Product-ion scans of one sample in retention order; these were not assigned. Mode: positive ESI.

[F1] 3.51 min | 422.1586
Very strong [70-100%]: [422.1589]
Strong [30-70%]: [358.1600]
Medium [10-30%]: [120.0033	314.1710	314.1347]
Weak [0-10%]: [404.1493	246.0351	258.1209	220.0015	148.0344]

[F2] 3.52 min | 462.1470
Very strong [70-100%]: [206.0162	416.1410]
Strong [30-70%]: [188.0054	372.1522	271.1221]
Medium [10-30%]: [354.1401	232.0312	289.1332	308.1553	344.1572]

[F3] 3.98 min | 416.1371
Very strong [70-100%]: [240.0157	416.1360]
Strong [30-70%]: [222.0054]
Weak [0-10%]: [370.1299	236.0204	263.0324	258.0269	254.0327	171.8369	177.7855]

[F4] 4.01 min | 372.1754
Very strong [70-100%]: [372.1761]
Strong [30-70%]: [160.0347]
Medium [10-30%]: [199.0217]
Weak [0-10%]: [354.1654	158.0189	200.0294	188.0299]

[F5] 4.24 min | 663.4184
Very strong [70-100%]: [334.1991]
Strong [30-70%]: [352.2102]
Medium [10-30%]: [253.1415]

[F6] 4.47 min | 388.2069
Very strong [70-100%]: [388.2076]
Medium [10-30%]: [186.0500	176.0656	370.1996]
Weak [0-10%]: [343.2313	130.0858	93.0701	309.6646	83.0488	350.9489]

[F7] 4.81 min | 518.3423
Very strong [70-100%]: [431.2771]
Strong [30-70%]: [518.3448]
Medium [10-30%]: [146.9790	459.2477	415.2819	313.2739]
Weak [0-10%]: [104.1046	86.0944]

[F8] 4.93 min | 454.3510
Very strong [70-100%]: [367.2822]
Strong [30-70%]: [351.2874]
Medium [10-30%]: [454.3515	413.2666]
Weak [0-10%]: [333.7708	214.8716]

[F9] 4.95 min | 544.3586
Very strong [70-100%]: [457.2927]
Strong [30-70%]: [544.3607]
Medium [10-30%]: [441.2979	146.9818	485.2694]
Weak [0-10%]: [339.2901]

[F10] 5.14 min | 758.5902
Very strong [70-100%]: [671.5239]
Strong [30-70%]: [758.5921]
Medium [10-30%]: [684.5548	184.0734	91.9052]
Weak [0-10%]: [113.0599	141.9252	299.9544	483.4966	389.2641]

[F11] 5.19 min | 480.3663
Very strong [70-100%]: [393.2979]
Strong [30-70%]: [480.3665]
Medium [10-30%]: [377.3032]

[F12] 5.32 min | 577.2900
Very strong [70-100%]: [531.2850]
Strong [30-70%]: [158.9968	313.2054	293.0549	177.0071	355.2149	331.2147	275.0441]
Medium [10-30%]: [199.0277	131.0015]

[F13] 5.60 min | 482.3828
Very strong [70-100%]: [395.3134]
Strong [30-70%]: [482.3820	379.3188]

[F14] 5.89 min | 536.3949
Very strong [70-100%]: [449.3241]
Strong [30-70%]: [536.3939]
Medium [10-30%]: [104.1071	433.3287]

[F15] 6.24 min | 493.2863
Very strong [70-100%]: [97.0285	493.2867]
Medium [10-30%]: [195.0001	237.0116]
Weak [0-10%]: [288.9223	164.9895	220.9342	138.9737	90.9767]

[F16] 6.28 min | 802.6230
Very strong [70-100%]: [681.5433]
Strong [30-70%]: [140.0683	802.6243]
Medium [10-30%]: [417.2974	184.0737	715.5521	740.6187]
Weak [0-10%]: [146.9821	666.3853	685.5318]

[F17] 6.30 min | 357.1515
Very strong [70-100%]: [357.1519]
Medium [10-30%]: [90.9769	220.9353	165.0001	355.1364]
Weak [0-10%]: [227.0527	134.9893	90.9476	307.1139	189.0369]

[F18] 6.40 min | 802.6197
Very strong [70-100%]: [681.5431	140.0682]
Strong [30-70%]: [802.6218]
Medium [10-30%]: [184.0741	715.5444	417.2991	91.9059]
Weak [0-10%]: [740.6182	91.9010	218.8249]

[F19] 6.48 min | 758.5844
Very strong [70-100%]: [184.0736]
Strong [30-70%]: [671.5227	758.5900]
Medium [10-30%]: [684.5542	86.0966]
Weak [0-10%]: [124.9997	113.0598]

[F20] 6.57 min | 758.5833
Very strong [70-100%]: [184.0735]
Strong [30-70%]: [671.5222	758.5889]
Medium [10-30%]: [684.5546	86.0966]
Weak [0-10%]: [125.0002]

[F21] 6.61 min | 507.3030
Very strong [70-100%]: [97.0285	507.3026]
Medium [10-30%]: [194.9998	237.0105]
Weak [0-10%]: [164.9892]

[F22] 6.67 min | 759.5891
Very strong [70-100%]: [184.0735]
Strong [30-70%]: [672.5259	759.5916]
Medium [10-30%]: [185.0771	685.5611	86.0966]
Weak [0-10%]: [671.5197	125.0000	113.0597	85.0287]

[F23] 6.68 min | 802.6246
Very strong [70-100%]: [681.5432]
Strong [30-70%]: [140.0682	802.6244	184.0734]
Medium [10-30%]: [417.2990	715.5509	619.4698	740.6152]
Weak [0-10%]: [86.0965	146.9817]

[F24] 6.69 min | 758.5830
Very strong [70-100%]: [184.0735]
Strong [30-70%]: [671.5225	758.5895]
Medium [10-30%]: [684.5543]
Weak [0-10%]: [86.0966	125.0000]

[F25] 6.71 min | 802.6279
Very strong [70-100%]: [681.5446]
Strong [30-70%]: [140.0682	802.6217]
Medium [10-30%]: [184.0731	417.2957	715.5460	740.6176]
Weak [0-10%]: [734.5751	685.5362	86.0968]

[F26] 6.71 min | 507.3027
Very strong [70-100%]: [97.0285	507.3026]
Medium [10-30%]: [194.9998	237.0104]
Weak [0-10%]: [164.9893]

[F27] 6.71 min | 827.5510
Very strong [70-100%]: [827.5513]
Medium [10-30%]: [497.3102	184.0733	672.5280]
Weak [0-10%]: [91.9064	309.1882	102.1214	91.9015	130.1609]

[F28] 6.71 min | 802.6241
Very strong [70-100%]: [681.5430]
Strong [30-70%]: [140.0682	802.6245]
Medium [10-30%]: [715.5488	417.2983	184.0731	740.6141]
Weak [0-10%]: [146.9816	619.4694	685.5338]

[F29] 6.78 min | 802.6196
Very strong [70-100%]: [681.5425]
Strong [30-70%]: [140.0683	802.6160	184.0736]
Medium [10-30%]: [417.2985	715.5449	740.6102]
Weak [0-10%]: [377.3025	145.1010	127.9500]

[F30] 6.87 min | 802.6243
Very strong [70-100%]: [681.5427	140.0682]
Strong [30-70%]: [184.0733	802.6237]
Medium [10-30%]: [417.2978	715.5563]
Weak [0-10%]: [619.4686	86.0967	740.6123	377.3056]

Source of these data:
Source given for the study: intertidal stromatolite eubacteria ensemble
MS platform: Q Exactive
Preparation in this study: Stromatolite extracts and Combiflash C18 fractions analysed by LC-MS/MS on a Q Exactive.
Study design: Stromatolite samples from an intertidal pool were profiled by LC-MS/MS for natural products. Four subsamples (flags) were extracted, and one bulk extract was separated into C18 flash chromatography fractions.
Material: stromatolite
Flag: 7
Setting: intertidal pool
Data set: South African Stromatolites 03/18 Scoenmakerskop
